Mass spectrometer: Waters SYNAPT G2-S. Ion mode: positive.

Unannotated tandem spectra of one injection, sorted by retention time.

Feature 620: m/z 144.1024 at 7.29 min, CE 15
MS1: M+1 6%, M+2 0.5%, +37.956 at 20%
102.056 (3), 128.069 (1), 144.102 (100)

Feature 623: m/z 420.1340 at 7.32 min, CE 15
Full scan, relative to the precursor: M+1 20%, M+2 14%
137.107 (48), 138.056 (53), 144.103 (67), 147.812 (57), 163.977 (49), 165.053 (96), 173.044 (45), 220.196 (48), 223.053 (53), 223.058 (66), 250.932 (60), 255.232 (74), 265.812 (55), 280.175 (53), 305.158 (49), 320.304 (46), 333.062 (100), 333.074 (90), 334.072 (79), 363.333 (70), 402.335 (55), 402.979 (81)

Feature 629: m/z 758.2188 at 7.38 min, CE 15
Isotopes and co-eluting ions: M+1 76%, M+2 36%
147.063 (11), 147.068 (16), 184.073 (42), 207.032 (23), 221.087 (16), 222.085 (12), 281.049 (100), 282.046 (16), 282.052 (25), 283.049 (13), 313.270 (8), 326.968 (18), 341.015 (21), 341.023 (19), 342.019 (11), 355.069 (13), 415.038 (19), 429.085 (8), 430.087 (8), 503.103 (8), 504.105 (6), 758.224 (15)

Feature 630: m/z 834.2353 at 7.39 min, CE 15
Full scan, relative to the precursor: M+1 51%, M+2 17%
147.063 (15), 184.073 (26), 207.035 (26), 221.084 (70), 222.082 (26), 223.081 (21), 266.998 (27), 267.996 (27), 281.050 (100), 282.049 (59), 283.049 (35), 341.021 (25), 342.014 (23), 342.022 (15), 355.069 (88), 355.077 (37), 356.073 (56), 357.066 (26), 357.078 (35), 400.985 (19), 430.090 (24), 834.239 (31)

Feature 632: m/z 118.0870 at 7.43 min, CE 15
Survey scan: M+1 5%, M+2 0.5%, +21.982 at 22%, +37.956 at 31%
110.015 (1), 118.087 (100)

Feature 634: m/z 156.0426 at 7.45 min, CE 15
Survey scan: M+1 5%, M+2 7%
111.920 (31), 112.054 (38), 129.054 (26), 152.061 (31), 156.040 (100)

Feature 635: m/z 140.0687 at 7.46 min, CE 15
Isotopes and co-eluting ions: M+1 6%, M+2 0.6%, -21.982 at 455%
106.306 (13), 128.071 (100), 140.066 (93), 140.071 (35)

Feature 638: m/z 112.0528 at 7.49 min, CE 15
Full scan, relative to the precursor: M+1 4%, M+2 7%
100.334 (83), 102.668 (83), 102.730 (56), 102.858 (51), 103.535 (100), 103.542 (56), 103.723 (76), 104.256 (41), 106.166 (39), 107.388 (68), 107.562 (34), 109.270 (54), 109.346 (68), 110.503 (45), 110.514 (39)

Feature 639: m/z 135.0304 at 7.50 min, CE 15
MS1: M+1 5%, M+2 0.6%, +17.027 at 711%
105.237 (13), 108.766 (29), 110.035 (100), 120.044 (15)

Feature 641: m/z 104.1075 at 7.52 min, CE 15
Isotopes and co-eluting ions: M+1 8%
104.108 (100)

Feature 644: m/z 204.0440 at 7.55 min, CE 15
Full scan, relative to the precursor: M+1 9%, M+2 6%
101.018 (100), 102.016 (3), 103.013 (5), 192.829 (4)

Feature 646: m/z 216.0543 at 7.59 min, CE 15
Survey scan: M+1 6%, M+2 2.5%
104.109 (68), 105.031 (17), 116.985 (27), 124.076 (86), 127.037 (21), 129.080 (24), 134.945 (18), 135.108 (25), 136.935 (63), 141.071 (21), 143.836 (28), 144.099 (31), 157.113 (17), 158.023 (23), 161.055 (32), 175.108 (26), 177.064 (40), 184.809 (18), 185.131 (76), 191.073 (24), 191.079 (23), 216.055 (100)

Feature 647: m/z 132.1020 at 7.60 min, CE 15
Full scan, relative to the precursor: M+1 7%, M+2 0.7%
105.071 (35), 106.065 (27), 115.056 (100), 132.104 (36)

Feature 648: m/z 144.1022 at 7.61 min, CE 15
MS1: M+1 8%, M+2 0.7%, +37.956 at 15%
102.057 (12), 125.414 (5), 141.199 (6), 144.101 (100)

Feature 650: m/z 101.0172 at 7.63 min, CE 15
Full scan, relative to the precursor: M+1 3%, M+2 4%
100.298 (82), 101.130 (100)

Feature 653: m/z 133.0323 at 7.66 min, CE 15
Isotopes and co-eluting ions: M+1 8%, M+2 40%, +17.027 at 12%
107.061 (100), 119.034 (67)

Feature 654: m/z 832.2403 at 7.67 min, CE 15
147.067 (23), 207.032 (12), 208.033 (9), 221.083 (22), 221.087 (21), 222.086 (9), 267.000 (12), 268.001 (8), 281.049 (73), 282.053 (19), 283.051 (9), 341.009 (7), 341.020 (20), 342.021 (11), 355.070 (100), 356.070 (30), 357.059 (9), 415.034 (31), 416.037 (13), 429.081 (11), 429.094 (10), 832.236 (18)

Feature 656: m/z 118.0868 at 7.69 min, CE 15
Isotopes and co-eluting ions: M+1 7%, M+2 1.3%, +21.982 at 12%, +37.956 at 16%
101.004 (6), 102.124 (5), 103.104 (3), 107.962 (3), 108.905 (4), 110.962 (4), 112.902 (3), 118.086 (100)

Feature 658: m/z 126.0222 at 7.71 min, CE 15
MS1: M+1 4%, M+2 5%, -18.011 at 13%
103.384 (100)

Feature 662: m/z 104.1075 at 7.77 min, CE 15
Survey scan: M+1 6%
102.910 (2), 104.107 (100), 104.209 (1), 104.254 (1), 104.465 (1)

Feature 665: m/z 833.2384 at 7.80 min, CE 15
148.067 (18), 184.075 (29), 207.033 (15), 221.085 (72), 244.859 (13), 262.945 (13), 266.993 (12), 267.000 (23), 268.001 (13), 281.049 (100), 282.052 (12), 326.964 (26), 341.016 (33), 343.019 (14), 355.070 (63), 356.066 (18), 357.066 (33), 384.230 (15), 401.981 (12), 416.035 (13), 535.301 (15), 722.395 (12)

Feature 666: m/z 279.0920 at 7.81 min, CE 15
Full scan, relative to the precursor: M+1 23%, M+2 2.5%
132.080 (3), 133.019 (7), 147.042 (10), 153.070 (7), 154.079 (7), 168.870 (5), 170.029 (4), 173.047 (9), 173.051 (8), 183.034 (12), 183.080 (5), 192.035 (4), 201.044 (100), 202.056 (10), 210.993 (4), 219.160 (5), 224.081 (4), 224.127 (5), 239.066 (5), 250.084 (4), 272.730 (7), 279.092 (59)

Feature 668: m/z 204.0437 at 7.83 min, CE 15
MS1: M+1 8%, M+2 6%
101.017 (100), 102.020 (3), 103.013 (6), 104.051 (4), 126.053 (3), 131.903 (3), 176.107 (5), 192.137 (10), 193.147 (5)

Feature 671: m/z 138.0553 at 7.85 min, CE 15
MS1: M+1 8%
107.061 (7), 108.081 (4), 133.078 (4), 138.056 (100)

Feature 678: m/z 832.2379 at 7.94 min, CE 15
147.067 (11), 149.044 (6), 149.049 (9), 207.030 (19), 221.085 (35), 222.081 (7), 266.999 (21), 281.050 (81), 282.047 (9), 282.056 (11), 326.962 (13), 327.973 (6), 341.018 (36), 343.018 (7), 355.071 (100), 356.069 (25), 357.066 (8), 416.031 (8), 429.085 (13), 577.125 (7), 642.537 (7), 832.231 (15)

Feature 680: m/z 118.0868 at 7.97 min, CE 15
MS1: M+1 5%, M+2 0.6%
106.989 (2), 111.969 (3), 112.963 (2), 118.086 (100)

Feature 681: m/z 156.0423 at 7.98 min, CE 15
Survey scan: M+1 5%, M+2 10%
102.057 (100), 109.036 (38), 112.110 (83), 115.054 (80), 115.958 (50), 125.952 (55), 127.057 (62)

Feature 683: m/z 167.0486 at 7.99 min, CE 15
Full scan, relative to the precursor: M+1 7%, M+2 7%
102.009 (30), 103.056 (100), 107.060 (29), 109.074 (90), 120.056 (30), 120.080 (27), 124.089 (30), 125.072 (35), 136.115 (51), 137.106 (60), 139.055 (25), 149.070 (56), 153.071 (65)

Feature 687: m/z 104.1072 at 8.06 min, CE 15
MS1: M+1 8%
104.107 (100), 104.226 (6)

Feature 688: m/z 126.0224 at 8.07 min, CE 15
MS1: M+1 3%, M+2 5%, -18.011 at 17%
108.998 (100), 126.023 (68)

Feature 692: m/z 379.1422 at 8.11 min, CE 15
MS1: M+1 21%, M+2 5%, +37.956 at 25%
100.022 (3), 108.044 (19), 109.053 (9), 110.060 (9), 125.017 (4), 126.024 (4), 127.033 (53), 134.061 (5), 140.016 (3), 143.027 (3), 152.071 (16), 194.027 (5), 208.043 (3), 233.039 (4), 258.071 (13), 276.079 (100), 277.083 (10), 278.075 (5), 278.085 (3), 292.076 (6), 335.152 (37), 336.156 (6)

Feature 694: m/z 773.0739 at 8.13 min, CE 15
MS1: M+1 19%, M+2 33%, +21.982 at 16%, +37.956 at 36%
148.004 (100), 150.000 (4), 273.018 (58), 274.020 (5), 275.015 (6), 398.032 (54), 399.037 (4), 400.029 (7), 523.045 (23), 525.045 (4)

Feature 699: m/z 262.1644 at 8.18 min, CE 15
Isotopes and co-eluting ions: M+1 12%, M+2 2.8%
99.993 (7), 109.076 (5), 112.967 (5), 119.057 (8), 120.104 (24), 125.050 (12), 138.053 (12), 144.104 (62), 145.050 (18), 162.114 (18), 163.969 (38), 163.973 (9), 172.079 (8), 181.073 (8), 185.078 (12), 185.085 (12), 187.991 (6), 191.119 (5), 191.133 (7), 196.237 (6), 203.081 (5), 262.165 (100)

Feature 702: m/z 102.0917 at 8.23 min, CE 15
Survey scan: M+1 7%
102.092 (100)

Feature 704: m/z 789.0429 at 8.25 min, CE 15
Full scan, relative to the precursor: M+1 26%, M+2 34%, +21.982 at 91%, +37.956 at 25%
163.978 (50), 165.975 (6), 288.985 (72), 290.976 (4), 290.989 (5), 413.998 (100), 415.000 (9), 415.995 (20), 539.013 (11), 539.027 (6), 541.022 (4), 664.023 (4)

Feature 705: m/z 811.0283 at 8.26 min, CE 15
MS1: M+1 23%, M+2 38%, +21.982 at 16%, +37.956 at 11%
184.074 (3), 185.960 (100), 186.962 (4), 187.958 (8), 310.964 (19), 310.973 (61), 311.976 (8), 312.968 (8), 435.984 (67), 436.975 (3), 436.986 (3), 437.977 (8), 437.987 (5), 560.988 (4), 561.001 (8), 561.010 (3)

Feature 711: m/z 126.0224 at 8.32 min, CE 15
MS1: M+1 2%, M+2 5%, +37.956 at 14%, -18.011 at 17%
100.879 (43), 106.747 (31), 114.063 (29), 126.023 (100)

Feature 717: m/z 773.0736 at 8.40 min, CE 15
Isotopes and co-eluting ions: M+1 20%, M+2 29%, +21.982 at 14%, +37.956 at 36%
148.004 (100), 273.018 (49), 274.019 (4), 275.014 (4), 398.032 (51), 399.033 (5), 400.029 (8), 523.045 (21), 524.048 (3), 525.047 (4)

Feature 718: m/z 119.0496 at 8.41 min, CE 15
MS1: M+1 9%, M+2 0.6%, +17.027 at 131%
102.091 (100), 103.055 (13), 103.097 (14)

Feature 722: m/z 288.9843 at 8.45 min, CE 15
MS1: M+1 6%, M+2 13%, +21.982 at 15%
100.007 (10), 161.071 (5), 163.969 (100), 165.964 (8), 181.984 (5), 288.980 (4)

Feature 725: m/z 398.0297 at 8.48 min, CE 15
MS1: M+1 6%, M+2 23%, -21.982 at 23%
115.023 (7), 122.073 (26), 123.080 (12), 126.022 (8), 126.026 (6), 144.046 (6), 145.976 (13), 147.992 (66), 148.005 (49), 148.992 (13), 149.991 (11), 158.093 (7), 166.000 (13), 166.006 (10), 182.018 (6), 185.100 (17), 186.103 (8), 191.033 (35), 273.005 (100), 274.005 (9), 274.012 (6), 275.003 (37)

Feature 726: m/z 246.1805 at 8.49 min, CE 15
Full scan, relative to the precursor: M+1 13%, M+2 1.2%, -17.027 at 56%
100.076 (18), 104.003 (4), 117.101 (15), 117.104 (48), 120.927 (12), 124.064 (4), 124.086 (8), 136.062 (8), 142.083 (5), 145.079 (4), 163.968 (100), 165.959 (5), 175.105 (6), 175.113 (10), 176.089 (4), 176.105 (4), 178.176 (4), 194.155 (5), 204.121 (6), 206.196 (8), 209.165 (6), 215.026 (5)

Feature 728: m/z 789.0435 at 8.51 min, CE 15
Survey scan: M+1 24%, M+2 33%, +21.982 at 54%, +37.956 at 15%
163.978 (37), 165.976 (5), 288.983 (40), 288.991 (18), 413.998 (100), 414.993 (4), 415.001 (10), 415.992 (11), 416.003 (6), 539.017 (15)

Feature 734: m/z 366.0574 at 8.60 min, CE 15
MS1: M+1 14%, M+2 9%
107.993 (54), 110.073 (54), 115.051 (47), 119.048 (84), 119.052 (97), 122.070 (81), 133.104 (69), 135.882 (54), 136.076 (60), 137.071 (49), 140.072 (49), 144.080 (80), 154.083 (66), 156.083 (48), 184.076 (61), 229.098 (70), 241.160 (49), 247.180 (100), 259.039 (53), 281.131 (45), 289.070 (46), 324.328 (94)

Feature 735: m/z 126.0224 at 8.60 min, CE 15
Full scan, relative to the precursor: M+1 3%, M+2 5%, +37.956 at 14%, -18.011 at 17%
107.915 (49), 108.012 (53), 126.019 (100), 126.024 (89)

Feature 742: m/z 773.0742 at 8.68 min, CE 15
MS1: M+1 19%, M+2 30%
148.004 (100), 149.007 (3), 273.018 (60), 274.022 (4), 275.014 (5), 398.032 (54), 399.033 (6), 400.029 (8), 523.048 (23), 524.047 (4), 525.043 (5)

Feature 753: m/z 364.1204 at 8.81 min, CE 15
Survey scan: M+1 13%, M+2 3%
124.035 (4), 124.040 (7), 136.064 (4), 143.032 (100), 144.034 (5), 244.079 (62), 245.083 (5), 364.121 (61)

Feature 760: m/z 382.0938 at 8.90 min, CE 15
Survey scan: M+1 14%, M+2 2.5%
110.069 (13), 119.062 (17), 126.025 (52), 127.032 (11), 130.064 (14), 145.089 (10), 158.061 (13), 170.060 (11), 185.099 (100), 186.100 (17), 198.102 (9), 220.086 (10), 235.051 (11), 249.134 (12), 263.156 (10), 269.077 (14), 280.070 (14), 280.076 (32), 281.074 (18), 365.191 (16), 367.178 (16), 382.097 (32)

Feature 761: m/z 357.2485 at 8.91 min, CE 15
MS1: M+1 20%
124.077 (14), 142.086 (20), 170.084 (15), 179.118 (31), 199.085 (50), 199.123 (25), 200.094 (23), 207.113 (17), 211.086 (13), 213.101 (48), 227.118 (13), 229.154 (51), 229.161 (18), 241.095 (24), 255.114 (38), 268.300 (24), 271.107 (16), 273.123 (97), 283.104 (27), 283.109 (15), 301.118 (35), 357.250 (100)

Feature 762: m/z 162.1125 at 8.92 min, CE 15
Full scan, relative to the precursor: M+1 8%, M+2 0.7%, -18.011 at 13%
103.054 (61), 109.026 (37), 119.050 (39), 119.980 (26), 120.084 (35), 130.092 (54), 132.057 (41), 134.009 (89), 135.092 (39), 136.080 (31), 137.070 (89), 146.080 (43), 149.062 (100), 152.963 (30), 162.115 (40)

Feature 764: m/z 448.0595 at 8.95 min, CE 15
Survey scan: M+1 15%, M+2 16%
112.077 (1), 120.083 (2), 135.027 (1), 147.091 (1), 153.950 (1), 156.154 (1), 164.143 (1), 165.096 (1), 172.117 (1), 185.096 (1), 186.105 (1), 201.934 (1), 204.065 (1), 204.808 (1), 214.043 (1), 290.233 (1), 299.995 (2), 354.069 (1), 386.045 (1), 405.234 (1), 432.694 (1), 448.060 (100)

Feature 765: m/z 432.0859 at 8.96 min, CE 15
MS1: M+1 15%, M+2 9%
194.043 (7), 212.051 (3), 261.033 (25), 262.038 (2), 263.028 (3), 267.040 (8), 270.021 (1), 278.074 (2), 315.064 (2), 327.046 (7), 328.047 (2), 338.094 (4), 345.054 (6), 352.055 (2), 357.054 (8), 370.067 (2), 372.083 (5), 375.064 (25), 376.066 (3), 377.065 (2), 390.077 (6), 432.086 (100)

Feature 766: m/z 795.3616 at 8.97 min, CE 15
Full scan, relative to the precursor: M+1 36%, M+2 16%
258.851 (1), 506.274 (1), 552.276 (1), 635.315 (5), 636.315 (1), 663.307 (4), 664.313 (1), 680.336 (1), 681.318 (10), 682.309 (1), 682.321 (3), 682.342 (1), 683.319 (1), 706.345 (5), 706.359 (3), 707.357 (2), 708.343 (1), 778.333 (15), 779.334 (7), 779.350 (3), 780.337 (3), 795.362 (100)

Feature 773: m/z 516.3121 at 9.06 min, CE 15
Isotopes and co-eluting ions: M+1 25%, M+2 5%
112.086 (4), 115.087 (4), 127.034 (10), 156.111 (5), 173.132 (4), 175.121 (8), 184.075 (4), 186.107 (12), 225.125 (4), 230.097 (4), 253.164 (8), 257.160 (8), 271.179 (4), 288.200 (9), 288.206 (16), 304.070 (4), 399.228 (5), 417.245 (47), 418.249 (7), 418.257 (5), 475.124 (14), 516.313 (100)

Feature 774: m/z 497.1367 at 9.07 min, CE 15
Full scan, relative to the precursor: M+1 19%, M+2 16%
127.033 (6), 164.989 (24), 166.986 (4), 180.983 (15), 186.106 (23), 187.109 (3), 194.015 (6), 208.978 (5), 209.039 (5), 224.062 (5), 268.051 (100), 269.055 (11), 270.049 (11)

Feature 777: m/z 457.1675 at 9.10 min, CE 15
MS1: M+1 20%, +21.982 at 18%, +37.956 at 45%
113.108 (9), 126.025 (3), 127.033 (44), 184.090 (100), 185.096 (25), 186.106 (63), 187.109 (5), 230.096 (33), 310.115 (14), 326.110 (11)

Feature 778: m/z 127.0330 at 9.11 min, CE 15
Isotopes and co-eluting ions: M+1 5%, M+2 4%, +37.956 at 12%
102.015 (10), 103.052 (22), 125.149 (6), 127.033 (100)

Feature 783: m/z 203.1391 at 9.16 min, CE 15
100.039 (11), 101.018 (15), 107.070 (14), 113.110 (10), 116.069 (17), 116.076 (8), 118.053 (9), 126.052 (9), 128.035 (9), 141.072 (21), 144.064 (57), 144.072 (9), 146.061 (13), 149.057 (12), 150.067 (13), 158.105 (8), 158.127 (100), 159.129 (13), 163.062 (16), 186.089 (22), 190.087 (10), 203.140 (85)

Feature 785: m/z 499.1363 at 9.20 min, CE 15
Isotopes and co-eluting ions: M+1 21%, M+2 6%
110.071 (7), 127.033 (13), 147.067 (5), 164.989 (24), 165.992 (12), 166.989 (24), 180.981 (22), 182.981 (18), 186.107 (38), 187.103 (8), 187.111 (9), 209.037 (6), 211.042 (5), 224.061 (10), 226.058 (9), 268.050 (67), 269.054 (58), 270.049 (100), 271.051 (8), 272.043 (5), 362.167 (6), 395.056 (7)

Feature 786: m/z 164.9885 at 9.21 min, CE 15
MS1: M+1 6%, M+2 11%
101.038 (45), 109.039 (31), 113.045 (45), 118.087 (36), 118.090 (100), 120.080 (38), 121.086 (38), 122.869 (59), 123.013 (59), 124.064 (45), 127.043 (33), 138.050 (33), 138.112 (38), 139.054 (50), 149.074 (42), 152.004 (76)

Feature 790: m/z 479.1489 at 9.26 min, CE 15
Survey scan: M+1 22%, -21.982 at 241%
127.032 (18), 149.014 (59), 165.010 (32), 178.041 (43), 186.106 (60), 191.050 (51), 193.064 (14), 207.080 (12), 208.088 (27), 252.077 (89), 273.022 (9), 289.018 (100), 290.017 (8), 291.011 (9), 305.009 (27), 305.016 (21), 306.017 (7), 307.008 (9), 348.094 (6), 376.086 (19), 377.088 (7), 392.081 (19)

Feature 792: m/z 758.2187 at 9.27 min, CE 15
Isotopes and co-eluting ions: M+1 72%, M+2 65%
147.066 (20), 147.069 (8), 149.046 (9), 207.031 (9), 207.036 (13), 221.085 (35), 222.087 (8), 267.001 (11), 281.050 (100), 282.051 (24), 283.043 (8), 326.962 (9), 341.011 (13), 341.018 (42), 342.010 (8), 342.019 (11), 343.016 (8), 355.072 (17), 415.034 (15), 429.088 (17), 503.108 (13), 758.218 (9)

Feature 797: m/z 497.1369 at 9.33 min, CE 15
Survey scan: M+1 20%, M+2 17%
127.032 (7), 127.088 (5), 164.988 (34), 166.986 (5), 180.983 (18), 186.106 (26), 187.109 (6), 194.017 (11), 207.021 (9), 209.020 (5), 209.040 (11), 224.061 (10), 268.051 (100), 269.056 (5), 270.049 (16), 304.996 (6), 322.990 (6), 377.980 (4), 410.045 (4), 410.055 (4), 411.057 (4), 478.329 (4)
